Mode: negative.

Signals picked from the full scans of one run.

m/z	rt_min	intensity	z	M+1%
145.930	14.56	1.0e1	-	-
687.489	14.57	2.0e1	-	-
174.867	14.58	2.9e1	-	-
465.334	14.58	1.9e1	-	-
817.528	14.58	1.3e1	-	-
1011.595	14.58	1.2e1	-	-
697.487	14.59	2.7e1	-	-
114.935	14.59	2.7e1	-	-
518.969	14.59	8.1e0	-	-
485.284	14.60	3.9e1	-	-
707.469	14.60	7.0e1	-	-
841.426	14.60	7.1e0	-	-
325.192	14.61	3.4e1	-	-
201.864	14.62	1.2e1	-	-
655.428	14.63	4.8e1	-	-
102.935	14.64	2.2e1	-	-
822.461	14.65	1.9e1	-	-
437.343	14.65	1.0e1	-	-
141.929	14.65	9.1e0	-	-
123.904	14.65	8.1e0	-	-
199.857	14.65	5.5e1	-	-
451.332	14.66	3.2e1	-	-
741.479	14.66	2.2e1	-	-
325.187	14.67	3.1e1	-	-
137.010	14.68	2.4e1	-	-
1106.876	14.68	1.4e1	-	-
705.452	14.69	2.3e1	-	-
136.893	14.70	1.0e1	-	-
174.870	14.71	2.5e1	-	-
655.429	14.71	1.4e1	-	-
102.941	14.73	2.5e1	-	-
176.867	14.75	1.1e1	-	-
639.403	14.75	7.1e0	-	-
118.929	14.76	2.1e1	-	-
452.357	14.76	1.2e1	-	-
451.325	14.76	2.9e1	-	-
141.936	14.76	1.2e1	-	-
125.932	14.77	4.8e1	-	-
485.289	14.77	3.8e1	-	-
465.350	14.77	2.8e1	-	-
409.250	14.77	2.6e1	-	-
112.988	14.77	2.4e1	-	-
293.199	14.77	8.9e0	-	-
686.510	14.78	4.4e1	-	-
216.856	14.78	2.3e1	-	-
706.487	14.78	1.7e1	-	-
325.193	14.79	3.6e1	-	-
817.513	14.79	1.7e1	-	-
707.478	14.81	8.2e1	-	-
765.455	14.81	3.2e1	-	-
766.427	14.81	1.8e1	-	-
293.182	14.82	9.1e0	-	-
127.937	14.82	7.7e0	-	-
741.486	14.82	2.5e1	-	-
637.171	14.82	1.4e1	-	-
815.502	14.83	6.8e1	-	-
101.935	14.83	3.7e1	-	-
136.896	14.83	1.2e1	-	-
708.488	14.84	4.5e1	-	-
102.937	14.84	2.7e1	-	-
137.013	14.84	1.2e1	-	-
183.865	14.84	1.1e1	-	-
711.522	14.85	1.8e1	-	-
299.785	14.85	1.1e1	-	-
705.456	14.87	2.3e1	-	-
838.507	14.87	2.2e1	-	-
711.496	14.88	2.6e1	-	-
686.498	14.90	4.0e1	-	-
325.188	14.90	3.3e1	-	-
201.859	14.90	1.7e1	-	-
1119.834	14.91	1.5e1	-	-
816.503	14.93	3.2e1	-	-
174.868	14.93	2.5e1	-	-
817.484	14.94	1.7e1	-	-
697.502	14.95	2.8e1	-	-
1106.865	14.95	1.6e1	-	-
114.939	14.96	3.1e1	-	-
707.479	14.97	8.1e1	1	59
102.942	14.97	2.6e1	-	-
118.932	14.97	2.2e1	-	-
925.229	14.97	1.7e1	-	-
763.550	14.98	1.5e1	-	-
145.930	15.02	1.9e1	-	-
176.864	15.03	1.8e1	-	-
889.429	15.03	1.3e1	-	-
200.861	15.04	6.4e1	-	-
144.927	15.05	7.2e1	-	-
711.509	15.06	3.7e1	-	-
118.929	15.06	2.5e1	-	-
669.491	15.07	2.3e1	-	-
479.365	15.07	1.5e1	-	-
815.502	15.08	6.6e1	-	-
837.494	15.08	4.3e1	1	59
201.858	15.08	2.2e1	-	-
653.273	15.08	2.0e1	-	-
714.519	15.08	9.1e0	-	-
651.252	15.09	5.0e1	-	-
276.795	15.09	1.8e1	-	-
197.861	15.09	1.7e1	-	-
667.244	15.09	4.8e1	1	57
650.252	15.09	2.3e1	-	-
189.858	15.09	1.5e1	-	-
697.500	15.10	2.9e1	-	-
102.937	15.10	2.3e1	-	-
172.867	15.10	1.2e1	-	-
816.499	15.11	3.2e1	-	-
184.864	15.11	1.8e1	-	-
325.193	15.12	4.1e1	-	-
465.343	15.12	4.0e1	-	-
687.511	15.12	2.0e1	-	-
823.491	15.12	1.6e1	-	-
713.190	15.13	3.0e1	-	-
652.258	15.14	2.2e1	-	-
217.858	15.14	2.1e1	-	-
687.258	15.14	1.8e1	-	-
687.486	15.15	2.4e1	-	-
293.189	15.15	1.6e1	-	-
708.475	15.15	3.6e1	-	-
706.475	15.15	2.1e1	-	-
448.651	15.15	1.0e1	-	-
118.930	15.16	3.4e1	-	-
951.570	15.17	1.9e1	-	-
325.187	15.18	3.8e1	-	-
125.932	15.19	5.2e1	-	-
274.798	15.19	5.0e1	-	-
807.510	15.19	4.2e1	-	-
979.812	15.19	1.6e1	-	-
815.507	15.20	6.6e1	-	-
708.485	15.20	5.0e1	-	-
174.871	15.20	3.5e1	-	-
697.496	15.22	2.7e1	-	-
742.495	15.22	1.4e1	-	-
476.644	15.22	8.1e0	-	-
325.192	15.23	4.8e1	-	-
451.335	15.23	4.2e1	-	-
741.482	15.23	2.3e1	-	-
388.715	15.23	1.2e1	-	-
396.263	15.24	8.1e1	-	-
705.475	15.24	3.1e1	-	-
479.374	15.24	1.8e1	-	-
686.497	15.25	6.4e1	-	-
276.788	15.25	2.1e1	-	-
160.921	15.25	1.4e1	-	-
709.492	15.26	2.7e1	-	-
485.295	15.26	4.5e1	-	-
141.930	15.26	1.4e1	-	-
274.795	15.27	4.2e1	-	-
687.501	15.27	2.9e1	-	-
176.856	15.27	1.4e1	-	-
451.338	15.28	4.2e1	-	-
174.868	15.29	3.8e1	-	-
102.938	15.29	2.7e1	-	-
642.437	15.29	2.0e1	-	-
839.497	15.29	1.3e1	-	-
290.788	15.30	1.9e1	-	-
1133.895	15.30	1.3e1	-	-
711.506	15.31	4.4e1	-	-
705.462	15.32	3.0e1	-	-
713.518	15.32	2.2e1	-	-
267.798	15.32	1.2e1	-	-
411.302	15.32	1.0e1	-	-
216.858	15.33	6.7e1	-	-
925.231	15.33	3.4e1	-	-
950.573	15.33	2.3e1	-	-
299.783	15.33	2.3e1	-	-
641.429	15.34	3.9e1	-	-
560.247	15.34	3.0e1	-	-
1105.879	15.35	5.3e1	-	-
759.472	15.36	7.6e1	-	-
515.253	15.36	6.4e1	1	47
806.517	15.36	1.8e1	-	-
698.490	15.36	1.5e1	-	-
559.244	15.37	7.8e1	-	-
739.196	15.37	5.4e1	1	58
293.186	15.37	3.0e1	-	-
639.250	15.37	1.7e1	-	-
708.486	15.38	6.1e1	-	-
485.294	15.38	3.6e1	-	-
613.247	15.38	3.4e1	1	38
965.795	15.38	1.4e1	-	-
952.794	15.38	1.3e1	-	-
457.333	15.39	1.8e1	-	-
815.512	15.40	6.9e1	-	-
670.484	15.40	2.0e1	-	-
720.204	15.40	1.2e1	-	-
114.938	15.41	5.1e1	-	-
1106.883	15.41	3.4e1	-	-
276.791	15.41	2.2e1	-	-
390.721	15.41	1.8e1	-	-
126.936	15.41	1.3e1	-	-
805.621	15.42	3.3e1	-	-
141.929	15.42	1.4e1	-	-
713.176	15.42	2.6e1	-	-
197.862	15.42	2.2e1	-	-
711.512	15.43	4.9e1	-	-
113.930	15.43	4.1e1	-	-
916.675	15.43	1.8e1	-	-
815.501	15.44	5.3e1	-	-
102.939	15.44	3.0e1	-	-
763.572	15.44	2.5e1	-	-
217.861	15.44	2.1e1	-	-
642.437	15.44	1.9e1	-	-
190.864	15.44	1.6e1	-	-
761.499	15.44	1.3e1	-	-
837.498	15.45	3.9e1	-	-
275.792	15.45	1.7e1	-	-
169.882	15.45	1.5e1	-	-
213.868	15.45	1.3e1	-	-
485.285	15.46	2.9e1	-	-
729.516	15.47	8.6e0	-	-
134.901	15.48	2.3e1	-	-
465.352	15.48	4.4e1	-	-
531.128	15.48	1.8e1	-	-
1147.889	15.48	1.2e1	-	-
686.489	15.49	6.5e1	-	-
174.868	15.49	3.8e1	-	-
272.801	15.49	2.9e1	-	-
376.716	15.49	2.1e1	-	-
805.476	15.49	1.6e1	-	-
1135.856	15.49	1.5e1	-	-
981.790	15.49	1.1e1	-	-
837.484	15.50	4.3e1	-	-
485.292	15.53	3.9e1	1	44
467.341	15.53	1.4e1	-	-
669.502	15.53	4.4e1	-	-
683.528	15.53	3.7e1	-	-
184.867	15.53	3.1e1	-	-
437.354	15.53	1.9e1	-	-
512.615	15.53	1.0e1	-	-
283.791	15.54	2.3e1	-	-
570.430	15.54	8.1e0	-	-
979.780	15.55	1.8e1	-	-
197.863	15.55	1.8e1	-	-
483.354	15.55	1.4e1	-	-
274.794	15.56	4.7e1	-	-
465.343	15.56	4.6e1	-	-
759.470	15.56	4.2e1	-	-
308.761	15.56	1.2e1	-	-
1148.885	15.56	1.2e1	-	-
1106.874	15.58	5.7e1	-	-
537.335	15.58	2.9e1	-	-
926.245	15.58	2.2e1	-	-
697.502	15.59	3.9e1	-	-
669.510	15.59	3.6e1	-	-
201.864	15.59	3.2e1	-	-
272.795	15.59	2.1e1	-	-
198.871	15.59	1.9e1	-	-
267.799	15.59	1.4e1	-	-
713.180	15.59	3.0e1	-	-
572.433	15.59	2.8e1	-	-
687.488	15.59	2.4e1	-	-
711.503	15.60	3.9e1	-	-
805.628	15.60	3.5e1	-	-
134.900	15.60	3.2e1	-	-
493.351	15.60	1.4e1	-	-
216.857	15.61	6.3e1	-	-
485.297	15.61	4.1e1	-	-
118.934	15.61	3.4e1	-	-
293.180	15.61	2.7e1	-	-
617.373	15.61	1.3e1	-	-
372.717	15.61	1.2e1	-	-
760.601	15.61	1.2e1	-	-
125.933	15.62	5.3e1	-	-
293.185	15.62	3.2e1	-	-
283.788	15.62	2.6e1	-	-
316.786	15.62	2.2e1	-	-
759.643	15.62	1.7e1	-	-
1119.887	15.63	5.1e1	-	-
763.575	15.63	2.4e1	-	-
160.922	15.63	9.2e0	-	-
174.870	15.64	3.8e1	-	-
325.194	15.64	3.0e1	-	-
805.618	15.64	3.4e1	-	-
1119.864	15.65	5.7e1	-	-
741.462	15.65	1.8e1	-	-
299.781	15.65	1.8e1	-	-
134.898	15.66	2.5e1	-	-
617.398	15.66	1.5e1	-	-
201.861	15.67	3.9e1	-	-
263.173	15.67	1.7e1	-	-
184.870	15.68	3.5e1	-	-
806.621	15.68	2.9e1	-	-
1105.874	15.69	6.1e1	-	-
101.936	15.69	5.4e1	-	-
952.825	15.69	1.6e1	-	-
202.864	15.69	1.6e1	-	-
708.486	15.70	5.2e1	-	-
217.858	15.70	1.9e1	-	-
699.519	15.70	1.7e1	-	-
400.732	15.71	1.1e1	-	-
725.532	15.72	2.5e1	-	-
374.723	15.72	2.0e1	-	-
714.188	15.72	1.7e1	-	-
686.500	15.73	6.9e1	-	-
176.860	15.73	1.5e1	-	-
395.266	15.74	4.6e1	-	-
1107.876	15.74	3.9e1	-	-
816.522	15.74	2.3e1	-	-
216.860	15.75	4.7e1	-	-
815.499	15.75	5.5e1	-	-
118.932	15.75	3.1e1	-	-
172.868	15.75	1.3e1	-	-
763.586	15.76	2.4e1	-	-
283.794	15.76	2.3e1	-	-
375.717	15.77	1.0e1	-	-
838.507	15.78	1.6e1	-	-
572.447	15.79	2.9e1	-	-
293.187	15.80	3.2e1	-	-
819.554	15.80	1.0e1	-	-
451.338	15.80	7.7e1	-	-
708.474	15.80	3.9e1	-	-
102.939	15.80	3.5e1	-	-
437.350	15.80	2.6e1	-	-
429.100	15.81	2.1e1	-	-
357.167	15.82	6.1e1	-	-
979.778	15.82	2.1e1	-	-
125.933	15.83	4.5e1	-	-
684.510	15.83	3.9e1	-	-
184.867	15.83	3.5e1	-	-
325.190	15.83	2.8e1	-	-
551.100	15.83	2.2e1	-	-
965.784	15.83	2.1e1	-	-
396.268	15.83	1.2e1	-	-
613.413	15.84	4.8e1	-	-
805.633	15.84	4.5e1	-	-
384.168	15.84	2.0e1	-	-
807.650	15.84	1.4e1	-	-
706.462	15.84	1.4e1	-	-
925.238	15.85	4.0e1	-	-
711.510	15.85	2.9e1	-	-
615.406	15.85	2.5e1	-	-
355.165	15.86	7.5e1	-	-
708.486	15.86	4.3e1	-	-
915.698	15.86	2.0e1	-	-
283.789	15.86	2.2e1	-	-
952.807	15.86	1.8e1	-	-
1107.898	15.87	3.6e1	-	-
255.241	15.87	2.4e1	-	-
299.782	15.87	1.4e1	-	-
573.435	15.87	1.3e1	-	-
1002.275	15.87	9.1e0	-	-
1121.888	15.88	3.6e1	-	-
142.939	15.89	1.5e1	-	-
1063.797	15.89	1.3e1	-	-
952.778	15.90	1.7e1	-	-
1120.883	15.91	5.9e1	-	-
114.938	15.91	4.3e1	-	-
684.523	15.91	3.6e1	-	-
174.870	15.91	2.9e1	-	-
670.518	15.91	2.3e1	-	-
627.439	15.91	3.7e1	-	-
381.289	15.91	2.1e1	-	-
1121.865	15.92	3.4e1	-	-
725.529	15.93	2.2e1	-	-
837.478	15.93	1.8e1	-	-
381.180	15.94	3.5e1	-	-
468.324	15.94	1.7e1	-	-
735.505	15.94	1.2e1	-	-
1102.817	15.94	1.1e1	-	-
184.869	15.95	4.2e1	-	-
979.782	15.95	3.4e1	-	-
699.518	15.95	2.0e1	-	-
577.357	15.95	1.2e1	-	-
1133.850	15.96	4.4e1	-	-
807.633	15.96	1.6e1	-	-
467.324	15.97	6.3e1	-	-
118.933	15.97	3.3e1	-	-
283.785	15.97	2.6e1	-	-
714.185	15.97	1.8e1	-	-
708.477	15.97	4.3e1	-	-
572.438	15.97	3.2e1	-	-
217.858	15.97	1.5e1	-	-
160.921	15.97	9.1e0	-	-
374.719	15.98	1.4e1	-	-
963.780	15.98	1.1e1	-	-
198.869	15.99	2.1e1	-	-
926.262	15.99	2.0e1	-	-
174.869	15.99	1.9e1	-	-
466.348	16.00	2.6e1	-	-
491.378	16.01	1.2e1	-	-
1133.880	16.02	4.5e1	-	-
1121.887	16.02	3.6e1	-	-
1103.833	16.02	1.1e1	-	-
125.934	16.02	5.2e1	-	-
184.866	16.02	4.2e1	-	-
485.294	16.02	3.8e1	-	-
183.866	16.02	1.7e1	-	-
815.518	16.03	4.1e1	-	-
136.895	16.03	1.5e1	-	-
713.190	16.04	2.9e1	-	-
452.336	16.04	2.8e1	-	-
1148.886	16.04	2.1e1	-	-
169.879	16.04	1.2e1	-	-
668.531	16.04	1.2e1	-	-
741.167	16.04	8.1e0	-	-
113.930	16.05	6.0e1	-	-
197.863	16.05	2.4e1	-	-
1151.852	16.05	1.1e1	-	-
805.625	16.06	4.5e1	-	-
201.863	16.06	4.4e1	-	-
